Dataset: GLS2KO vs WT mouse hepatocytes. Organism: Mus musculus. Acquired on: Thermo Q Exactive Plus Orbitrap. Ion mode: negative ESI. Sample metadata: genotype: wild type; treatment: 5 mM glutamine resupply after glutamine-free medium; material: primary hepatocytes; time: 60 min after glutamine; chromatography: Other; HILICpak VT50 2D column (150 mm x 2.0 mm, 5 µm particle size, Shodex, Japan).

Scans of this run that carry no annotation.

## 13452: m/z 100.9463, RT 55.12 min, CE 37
mz: [84.951,100.946]
intensity: [4.4,100.0]

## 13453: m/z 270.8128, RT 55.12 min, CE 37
mz: [126.905,270.814]
intensity: [100.0,2.7]

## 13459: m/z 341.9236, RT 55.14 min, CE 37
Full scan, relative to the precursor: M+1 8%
mz: [72.413,126.905]
intensity: [2.5,100.0]

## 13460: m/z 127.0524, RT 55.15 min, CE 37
mz: [126.905]
intensity: [100.0]

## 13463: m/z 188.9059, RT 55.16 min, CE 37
mz: [65.852,72.411,88.742,103.160,105.142,126.906]
intensity: [41.6,100.0,46.6,45.6,45.0,75.6]

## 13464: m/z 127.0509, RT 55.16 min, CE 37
mz: [126.905]
intensity: [100.0]

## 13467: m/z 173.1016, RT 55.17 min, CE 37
mz: [52.937,148.918,169.072,173.102]
intensity: [59.1,59.5,59.2,100.0]

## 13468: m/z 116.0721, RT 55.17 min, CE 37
mz: [60.251,72.111,91.707,110.407]
intensity: [48.7,100.0,45.5,57.3]

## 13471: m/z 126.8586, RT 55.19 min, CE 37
mz: [126.905]
intensity: [100.0]

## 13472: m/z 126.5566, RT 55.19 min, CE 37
mz: [126.905,127.050]
intensity: [100.0,0.7]

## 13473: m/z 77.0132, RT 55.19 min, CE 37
mz: [64.361,77.013]
intensity: [43.8,100.0]

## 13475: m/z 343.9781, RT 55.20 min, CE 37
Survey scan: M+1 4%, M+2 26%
mz: [54.779,55.534,60.609,65.262,87.309,98.949,119.319,271.137]
intensity: [2.2,2.1,2.2,2.6,2.3,100.0,2.3,3.5]

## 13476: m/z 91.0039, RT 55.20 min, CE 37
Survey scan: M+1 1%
mz: [51.560,65.398,69.964,76.143,77.383]
intensity: [81.9,90.6,100.0,92.4,99.0]

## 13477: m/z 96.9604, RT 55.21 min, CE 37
mz: [50.485,52.430,76.007,78.959,84.369,85.797,96.960]
intensity: [3.0,3.5,2.8,3.6,2.9,3.4,100.0]

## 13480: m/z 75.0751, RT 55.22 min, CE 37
mz: [72.993]
intensity: [100.0]

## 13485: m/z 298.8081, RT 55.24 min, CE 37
mz: [57.030,103.875,115.451,126.905,148.605]
intensity: [21.2,18.9,20.8,100.0,18.4]

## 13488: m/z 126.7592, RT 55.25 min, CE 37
mz: [126.905,127.051]
intensity: [100.0,0.5]

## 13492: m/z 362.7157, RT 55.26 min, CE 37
mz: [102.130,126.905,176.076,362.717]
intensity: [6.8,73.3,7.3,100.0]

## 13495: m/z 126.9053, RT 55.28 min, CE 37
mz: [126.905]
intensity: [100.0]

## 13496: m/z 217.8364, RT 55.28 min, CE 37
mz: [62.641,71.865,71.868,74.636,77.209,78.695,90.066,126.905,144.317,217.837]
intensity: [3.4,3.9,5.0,2.9,3.1,3.1,3.0,52.7,2.9,100.0]

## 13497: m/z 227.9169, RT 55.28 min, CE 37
mz: [100.926,143.962,186.900]
intensity: [100.0,52.9,51.0]

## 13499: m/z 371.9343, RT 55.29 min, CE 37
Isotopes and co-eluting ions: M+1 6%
mz: [126.905]
intensity: [100.0]

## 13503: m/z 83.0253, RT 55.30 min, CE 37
mz: [54.529,72.125,83.025]
intensity: [3.0,7.2,100.0]

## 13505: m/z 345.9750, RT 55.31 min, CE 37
mz: [56.383,56.791,58.846,77.479,100.946,113.389,126.906,217.066]
intensity: [10.9,9.5,11.0,8.2,100.0,9.4,12.6,9.5]

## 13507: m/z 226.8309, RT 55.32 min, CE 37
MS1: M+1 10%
mz: [69.572,73.425,88.294,99.926,141.655,210.629,226.831]
intensity: [2.2,3.0,2.8,72.4,2.3,2.7,100.0]

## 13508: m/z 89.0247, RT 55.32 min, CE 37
mz: [68.000,89.025]
intensity: [24.5,100.0]

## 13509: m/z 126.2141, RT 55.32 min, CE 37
mz: [76.061,93.800,126.211]
intensity: [60.6,57.9,100.0]

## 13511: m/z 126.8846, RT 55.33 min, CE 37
mz: [126.905]
intensity: [100.0]

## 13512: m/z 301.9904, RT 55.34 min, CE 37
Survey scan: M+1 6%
mz: [72.730,86.421,126.906,137.133,286.571]
intensity: [5.9,3.5,100.0,3.7,3.9]

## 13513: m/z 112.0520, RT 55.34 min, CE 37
mz: [83.363,86.289,98.370,112.052]
intensity: [14.3,13.2,13.3,100.0]

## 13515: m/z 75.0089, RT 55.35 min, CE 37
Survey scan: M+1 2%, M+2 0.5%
mz: [72.993,75.009]
intensity: [7.3,100.0]

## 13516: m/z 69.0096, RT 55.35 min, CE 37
mz: [55.769,59.990,69.010]
intensity: [87.1,94.4,100.0]

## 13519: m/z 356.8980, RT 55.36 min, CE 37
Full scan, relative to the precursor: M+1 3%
mz: [126.905]
intensity: [100.0]

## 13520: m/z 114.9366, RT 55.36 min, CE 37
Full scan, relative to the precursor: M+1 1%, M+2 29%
mz: [62.686,64.258,69.479,70.515,70.519,71.074,72.248,75.077,77.251,88.243,114.937]
intensity: [2.3,2.5,2.4,13.9,14.3,2.1,2.3,2.0,2.1,3.0,100.0]

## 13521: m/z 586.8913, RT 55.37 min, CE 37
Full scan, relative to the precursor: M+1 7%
mz: [77.773,85.774,126.905,220.617,232.455,374.005,420.366]
intensity: [11.0,10.6,100.0,11.1,10.7,12.4,12.8]

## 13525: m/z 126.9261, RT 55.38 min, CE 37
mz: [126.905]
intensity: [100.0]

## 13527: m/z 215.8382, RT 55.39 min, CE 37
mz: [59.421,68.978,71.765,72.401,126.905,188.702,215.838]
intensity: [1.7,1.5,1.6,2.9,56.6,1.9,100.0]

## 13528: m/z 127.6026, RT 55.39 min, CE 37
mz: [62.945,78.928,97.941]
intensity: [93.9,100.0,95.5]

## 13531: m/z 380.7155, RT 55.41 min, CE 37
mz: [126.905,380.716]
intensity: [100.0,11.6]

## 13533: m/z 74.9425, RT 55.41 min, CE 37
mz: [72.993]
intensity: [100.0]

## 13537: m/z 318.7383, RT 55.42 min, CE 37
mz: [60.898,126.905,219.244,292.185,318.739]
intensity: [4.9,22.5,5.6,6.0,100.0]

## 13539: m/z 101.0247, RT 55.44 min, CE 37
mz: [84.951]
intensity: [100.0]

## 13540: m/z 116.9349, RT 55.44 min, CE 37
mz: [72.412,73.030,91.475,116.935]
intensity: [8.8,31.0,3.9,100.0]

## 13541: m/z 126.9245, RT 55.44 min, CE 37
mz: [126.905,127.049]
intensity: [100.0,0.6]

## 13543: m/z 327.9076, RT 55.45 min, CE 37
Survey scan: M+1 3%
mz: [71.010,126.905]
intensity: [4.4,100.0]

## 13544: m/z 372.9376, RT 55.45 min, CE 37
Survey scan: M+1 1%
mz: [126.905]
intensity: [100.0]

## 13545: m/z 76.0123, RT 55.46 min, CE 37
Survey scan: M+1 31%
mz: [55.369,66.342,73.997,76.012]
intensity: [5.3,5.7,7.6,100.0]

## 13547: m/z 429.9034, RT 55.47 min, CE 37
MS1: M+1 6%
mz: [66.496,102.056,102.574,126.905,154.642,155.729,165.603,236.864]
intensity: [2.5,2.3,2.1,100.0,2.8,2.4,2.3,3.2]

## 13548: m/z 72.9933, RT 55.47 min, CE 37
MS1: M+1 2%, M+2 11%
mz: [56.986,72.993]
intensity: [19.1,100.0]

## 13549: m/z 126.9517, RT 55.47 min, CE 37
mz: [126.905]
intensity: [100.0]

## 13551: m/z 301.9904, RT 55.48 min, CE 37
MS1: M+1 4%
mz: [102.057,126.905]
intensity: [3.5,100.0]

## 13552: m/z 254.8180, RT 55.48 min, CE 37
mz: [108.078,126.905,132.944,254.818]
intensity: [2.1,100.0,2.8,9.4]

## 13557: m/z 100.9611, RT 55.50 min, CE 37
mz: [84.951]
intensity: [100.0]

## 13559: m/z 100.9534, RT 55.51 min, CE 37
mz: [84.951]
intensity: [100.0]

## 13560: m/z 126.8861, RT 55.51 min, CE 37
mz: [126.905,127.049]
intensity: [100.0,0.6]

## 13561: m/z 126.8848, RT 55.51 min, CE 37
mz: [126.905,127.050]
intensity: [100.0,0.8]

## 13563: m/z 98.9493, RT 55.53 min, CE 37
mz: [82.955,98.949]
intensity: [4.1,100.0]

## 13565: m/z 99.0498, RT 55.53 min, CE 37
mz: [82.954]
intensity: [100.0]

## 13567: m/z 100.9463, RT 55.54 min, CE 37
mz: [84.952,100.946]
intensity: [4.6,100.0]

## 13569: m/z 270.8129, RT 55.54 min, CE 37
mz: [126.905,270.813]
intensity: [100.0,2.4]

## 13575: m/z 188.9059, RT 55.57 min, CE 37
mz: [50.813,54.387,72.391,100.227,112.098,120.398,126.905,183.470]
intensity: [51.1,45.8,100.0,58.3,49.6,49.5,86.0,43.5]

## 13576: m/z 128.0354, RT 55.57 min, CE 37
mz: [50.554,63.546,87.527,106.247,111.203,114.293,118.983,128.036]
intensity: [16.5,16.6,18.5,16.2,15.3,19.0,18.4,100.0]

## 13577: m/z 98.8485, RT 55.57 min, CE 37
mz: [82.954]
intensity: [100.0]

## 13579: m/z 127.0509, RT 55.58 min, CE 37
mz: [126.905]
intensity: [100.0]

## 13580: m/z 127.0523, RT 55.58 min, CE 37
mz: [126.905,127.048]
intensity: [100.0,0.8]

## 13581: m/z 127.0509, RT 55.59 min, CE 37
mz: [126.905,127.049]
intensity: [100.0,1.0]

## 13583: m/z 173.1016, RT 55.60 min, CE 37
mz: [85.085,119.129,144.951,173.101]
intensity: [75.0,58.9,61.1,100.0]

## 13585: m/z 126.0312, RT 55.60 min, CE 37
mz: [55.293,77.458,88.072]
intensity: [97.4,96.9,100.0]

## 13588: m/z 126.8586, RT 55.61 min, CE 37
mz: [126.905]
intensity: [100.0]

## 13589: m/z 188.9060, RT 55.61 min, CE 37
mz: [54.474,57.308,62.809,134.170,153.311,174.891]
intensity: [14.9,12.2,12.8,14.9,15.1,100.0]

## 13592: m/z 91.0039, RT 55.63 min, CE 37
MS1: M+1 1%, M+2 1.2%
mz: [67.837]
intensity: [100.0]

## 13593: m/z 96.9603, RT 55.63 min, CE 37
mz: [64.294,66.708,71.621,78.581,79.957,85.425,89.476,96.960]
intensity: [3.2,3.5,3.9,4.5,3.4,3.9,3.2,100.0]

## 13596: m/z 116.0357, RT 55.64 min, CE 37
mz: [59.251,60.045,72.112,73.244,76.300,84.334,93.959]
intensity: [39.7,49.9,100.0,41.4,40.6,47.5,41.6]

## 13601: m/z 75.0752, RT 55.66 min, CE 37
mz: [72.993]
intensity: [100.0]
